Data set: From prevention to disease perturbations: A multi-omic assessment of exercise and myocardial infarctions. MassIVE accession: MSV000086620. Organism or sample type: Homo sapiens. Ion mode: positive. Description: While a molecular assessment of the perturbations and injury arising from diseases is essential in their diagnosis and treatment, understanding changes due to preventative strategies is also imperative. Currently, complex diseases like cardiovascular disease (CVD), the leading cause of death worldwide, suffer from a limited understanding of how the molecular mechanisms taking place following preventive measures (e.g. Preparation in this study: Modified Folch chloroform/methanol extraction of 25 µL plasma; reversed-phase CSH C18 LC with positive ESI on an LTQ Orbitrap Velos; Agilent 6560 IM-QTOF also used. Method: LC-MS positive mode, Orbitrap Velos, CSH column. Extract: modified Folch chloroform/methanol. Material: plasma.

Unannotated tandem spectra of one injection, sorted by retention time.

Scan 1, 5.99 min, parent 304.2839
74.0371/6%,
86.0787/3%,
118.0957/4%,
122.0500/43%,
242.2845/4%,
256.2839/100%,
260.1425/3%,
268.3191/2%,
286.3002/35%

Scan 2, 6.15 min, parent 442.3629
233.1187/12%,
242.1841/11%,
244.2920/51%,
268.3143/10%,
270.2103/13%,
271.1221/11%,
283.3113/16%,
287.2212/10%,
299.1731/12%,
331.2887/11%,
348.2074/18%,
349.1192/15%,
351.2143/15%,
352.2891/8%,
357.1886/11%,
366.3478/33%,
382.4180/25%,
384.2612/79%,
386.2616/9%,
396.2857/13%,
397.2349/29%,
398.2656/9%,
400.1424/8%,
406.4103/18%,
409.2658/14%,
423.4946/59%,
424.2641/100%,
425.2750/34%

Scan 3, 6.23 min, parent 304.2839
74.1004/4%,
118.0882/5%,
122.0433/36%,
242.2713/2%,
256.2563/69%,
260.2966/2%,
268.2560/2%,
285.2094/2%,
286.2931/24%,
304.2877/100%

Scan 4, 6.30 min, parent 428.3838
133.1365/8%,
166.0562/6%,
185.0859/40%,
186.2028/17%,
203.2004/10%,
204.1424/6%,
208.8974/5%,
212.0837/5%,
269.1581/19%,
270.2036/20%,
298.2756/9%,
315.2281/78%,
316.2039/100%,
316.9918/6%,
318.9395/14%,
343.2925/20%,
352.3390/21%,
364.9019/7%,
368.2425/15%,
370.3229/68%,
382.3155/8%,
383.3018/24%,
384.4393/5%,
390.2117/7%,
392.2933/46%,
409.1835/15%,
410.2802/63%,
411.2370/19%

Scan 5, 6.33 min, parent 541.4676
104.1068/2%,
262.2180/2%,
276.2323/4%,
367.2998/11%,
384.3259/30%,
385.3102/49%,
402.3366/100%,
419.3633/78%,
451.3891/42%,
477.4160/4%,
482.2347/6%

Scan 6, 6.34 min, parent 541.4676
419.3561/100%,
420.0480/3%,
451.3285/25%,
477.4140/11%,
509.3719/57%

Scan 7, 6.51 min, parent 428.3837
99.0427/10%,
185.0589/43%,
186.1817/26%,
204.2494/11%,
208.8764/7%,
228.1182/8%,
259.1955/10%,
269.0137/29%,
270.1657/30%,
272.2274/9%,
286.3371/13%,
288.2898/8%,
297.1306/13%,
298.1313/20%,
315.3940/42%,
316.3468/57%,
318.9363/48%,
367.6773/9%,
369.2877/20%,
370.4333/68%,
382.3698/13%,
383.2806/31%,
386.3231/7%,
392.3953/58%,
405.1871/8%,
406.7030/9%,
410.2884/100%,
411.3457/59%

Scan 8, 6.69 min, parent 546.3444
104.1067/40%,
105.1101/10%,
184.0733/100%,
185.0769/24%,
186.0775/6%,
527.3324/20%,
528.3344/5%,
546.3451/12%

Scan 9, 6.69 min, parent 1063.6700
104.1067/59%,
124.9994/3%,
184.0733/100%,
258.1112/3%,
502.3296/9%,
520.3396/40%,
526.3301/7%,
544.3395/39%

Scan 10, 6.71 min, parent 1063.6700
502.2936/14%,
520.3058/86%,
526.2916/14%,
534.3062/6%,
542.3163/2%,
543.5774/6%,
544.2958/100%,
558.3165/6%,
623.3672/26%,
647.3846/28%,
1004.6407/2%

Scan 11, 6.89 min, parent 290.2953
271.3344/30%,
288.6513/100%

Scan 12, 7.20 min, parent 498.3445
184.0340/100%,
184.9981/34%,
186.1023/16%,
479.2693/97%,
480.2884/65%

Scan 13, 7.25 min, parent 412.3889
255.2905/4%,
269.0853/3%,
271.0691/82%,
272.1183/100%,
299.1511/4%,
301.1447/8%,
311.2430/4%,
313.2096/7%,
319.2174/3%,
323.2312/5%,
326.1931/4%,
327.2040/8%,
328.2902/7%,
342.3801/5%,
349.1652/4%,
352.3735/37%,
353.2976/12%,
354.2975/11%,
355.3401/4%,
365.2959/5%,
366.7169/5%,
370.3057/5%,
375.2775/6%,
376.2233/9%,
377.3358/6%,
393.2828/78%,
394.2899/54%,
395.2801/19%

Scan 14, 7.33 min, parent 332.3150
74.0162/1%,
88.1239/1%,
118.1082/1%,
122.0517/9%,
150.0989/1%,
270.2581/10%,
284.2805/26%,
288.2329/1%,
296.3107/1%,
314.2510/14%,
314.9039/1%,
332.3179/100%

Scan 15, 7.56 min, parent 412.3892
91.1235/56%,
95.0851/75%,
99.0440/86%,
133.0648/99%,
158.2043/56%,
203.1714/56%,
240.1207/56%,
269.2260/61%,
328.1326/63%,
335.2951/100%,
370.0593/62%

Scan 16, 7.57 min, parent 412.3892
99.1147/3%,
133.1368/3%,
212.1588/3%,
228.2873/2%,
255.2066/2%,
256.1730/2%,
267.2387/2%,
270.3053/3%,
271.1855/13%,
272.2039/16%,
284.3345/3%,
299.3374/3%,
301.1760/5%,
306.3125/2%,
319.3617/2%,
327.2171/3%,
334.3511/4%,
335.3246/7%,
336.3459/3%,
351.2909/3%,
352.3420/100%,
353.3720/5%,
354.3760/11%,
368.4008/3%,
370.2894/5%,
393.3253/19%,
394.3004/30%,
395.3273/15%

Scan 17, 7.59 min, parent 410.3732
120.9260/46%,
136.0622/37%,
228.1216/44%,
232.7383/35%,
239.8984/35%,
244.2630/38%,
245.2654/40%,
249.1113/53%,
335.2502/46%,
335.2954/100%,
351.4328/39%,
352.3193/58%,
393.3486/48%

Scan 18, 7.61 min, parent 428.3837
185.1276/11%,
186.0778/12%,
202.9648/4%,
204.0710/3%,
227.0810/3%,
228.1992/3%,
254.2837/3%,
258.2549/4%,
269.2308/10%,
270.1812/10%,
285.1444/5%,
287.2309/5%,
288.1425/3%,
297.2389/11%,
298.2891/3%,
309.2657/2%,
315.2545/14%,
316.2968/24%,
318.9002/16%,
326.3057/4%,
352.3672/2%,
368.3639/16%,
384.3614/3%,
392.4401/3%,
409.1738/4%,
410.2838/24%,
411.3246/100%,
412.3434/7%

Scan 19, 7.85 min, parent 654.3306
104.1069/8%,
162.8988/2%,
184.0733/100%,
215.8993/2%,
276.0013/2%,
285.1039/2%,
446.7367/3%,
463.2211/7%,
475.2727/4%,
550.3533/4%,
574.4942/2%,
635.3969/3%

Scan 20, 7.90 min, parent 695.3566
184.0522/63%,
185.0289/8%,
302.3103/4%,
307.3529/12%,
308.2674/6%,
325.3398/5%,
352.4307/3%,
524.5740/5%,
525.3365/4%,
573.5313/12%,
587.6688/3%,
597.0319/5%,
605.5410/8%,
610.3332/6%,
619.6455/18%,
620.4244/5%,
635.4713/5%,
636.4774/9%,
637.5549/100%,
638.3171/3%,
639.3581/34%,
658.5754/6%,
659.4947/7%,
663.3267/6%,
666.3984/4%,
677.5101/38%,
678.4703/34%,
686.5700/7%

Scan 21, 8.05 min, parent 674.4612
147.0952/6%,
184.0734/100%,
184.9005/7%,
219.1725/8%,
235.0951/6%,
251.8248/7%,
267.1225/52%,
284.7481/5%,
323.1853/58%,
415.1751/27%,
433.1825/10%,
434.4528/7%,
445.2625/8%,
464.8413/5%,
471.2369/15%,
490.3587/11%,
491.3670/18%,
527.2983/19%,
615.3691/8%,
642.0768/6%,
656.2857/6%,
671.3731/38%,
672.3821/56%

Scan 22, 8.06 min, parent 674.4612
489.2017/3%,
527.2877/6%,
545.2747/77%,
583.3785/15%,
601.2343/100%,
602.0343/4%,
614.3551/3%,
615.4574/3%,
639.4597/24%,
655.6693/2%,
657.2807/69%

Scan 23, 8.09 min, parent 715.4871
184.0834/12%,
283.2851/21%,
337.0953/8%,
413.1584/8%,
541.2471/8%,
581.3201/9%,
595.4504/10%,
607.4971/15%,
612.2166/14%,
617.5428/21%,
627.3611/8%,
630.3745/16%,
633.3879/15%,
639.4887/19%,
651.5310/15%,
655.3358/90%,
656.3022/19%,
657.4749/94%,
658.3229/100%,
659.2488/35%,
671.1536/8%,
679.4160/40%,
690.0603/13%,
696.8308/18%,
697.5006/87%,
698.6107/38%,
707.1906/8%,
715.4898/97%

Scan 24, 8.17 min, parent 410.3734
164.1688/2%,
168.1229/2%,
196.0508/2%,
210.2120/2%,
226.1981/4%,
228.1510/3%,
244.2497/2%,
254.2328/3%,
325.1160/5%,
350.1920/8%,
351.2562/2%,
352.2735/100%,
353.1724/5%,
364.2368/4%,
365.3328/2%,
368.8150/3%,
373.2226/4%,
374.3056/2%,
375.3745/3%,
391.3374/21%,
392.2805/27%,
393.2781/27%

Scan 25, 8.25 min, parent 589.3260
291.1799/3%,
317.2353/4%,
337.1910/6%,
339.2995/4%,
370.3047/3%,
374.2484/3%,
461.4010/4%,
487.3312/3%,
489.4234/7%,
490.3794/4%,
491.2356/3%,
504.3103/8%,
507.3473/2%,
528.4567/9%,
529.3134/10%,
530.2924/18%,
531.2908/26%,
532.2718/4%,
535.4031/3%,
544.3938/4%,
545.2553/3%,
552.4048/5%,
553.4241/19%,
554.4335/5%,
557.3508/4%,
570.4141/36%,
571.4526/100%,
572.4854/15%

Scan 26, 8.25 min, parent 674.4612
184.0733/100%,
589.3792/2%,
671.3773/7%,
672.3807/7%

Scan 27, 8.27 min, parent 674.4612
184.0200/100%,
393.1584/5%,
394.1503/8%,
465.4498/7%,
531.5232/4%,
544.7390/5%,
545.3433/4%,
553.3224/7%,
558.4853/3%,
570.9348/6%,
583.4511/3%,
589.3048/15%,
592.3431/5%,
597.3299/3%,
600.3904/4%,
601.3096/22%,
614.4194/8%,
615.3533/24%,
616.3978/14%,
631.5425/3%,
638.0926/4%,
639.4864/6%,
642.4808/6%,
655.5773/5%,
656.4001/20%,
657.4200/28%,
671.5077/4%,
672.3879/12%

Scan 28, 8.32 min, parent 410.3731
182.2249/3%,
196.2125/3%,
200.2174/9%,
201.1881/4%,
210.2560/21%,
214.2458/3%,
260.3146/4%,
270.2608/5%,
282.2416/5%,
290.3141/4%,
307.2896/6%,
325.2700/4%,
339.2595/3%,
347.0463/3%,
350.2659/12%,
351.2002/6%,
352.2970/100%,
353.2852/5%,
363.3067/3%,
364.2361/5%,
368.7862/7%,
374.1989/36%,
376.2928/3%,
382.3053/4%,
391.3793/38%,
392.2965/83%,
393.2330/64%,
402.0280/5%

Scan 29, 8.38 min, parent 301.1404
90.0546/5%,
272.2950/100%,
273.2979/5%,
282.2793/40%,
283.2825/2%,
301.1422/87%

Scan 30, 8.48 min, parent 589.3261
291.1768/4%,
293.2617/4%,
307.2885/3%,
337.3279/4%,
338.3555/3%,
401.4734/4%,
415.4706/3%,
461.3462/3%,
469.4732/4%,
473.5762/4%,
475.5091/3%,
489.2938/8%,
491.3865/3%,
504.4933/3%,
507.2555/8%,
525.9850/4%,
528.4224/3%,
529.5066/7%,
530.3368/10%,
531.2444/16%,
545.3041/3%,
552.4456/4%,
553.5120/16%,
554.4355/5%,
557.5167/5%,
570.4274/38%,
571.5049/100%,
572.4012/13%
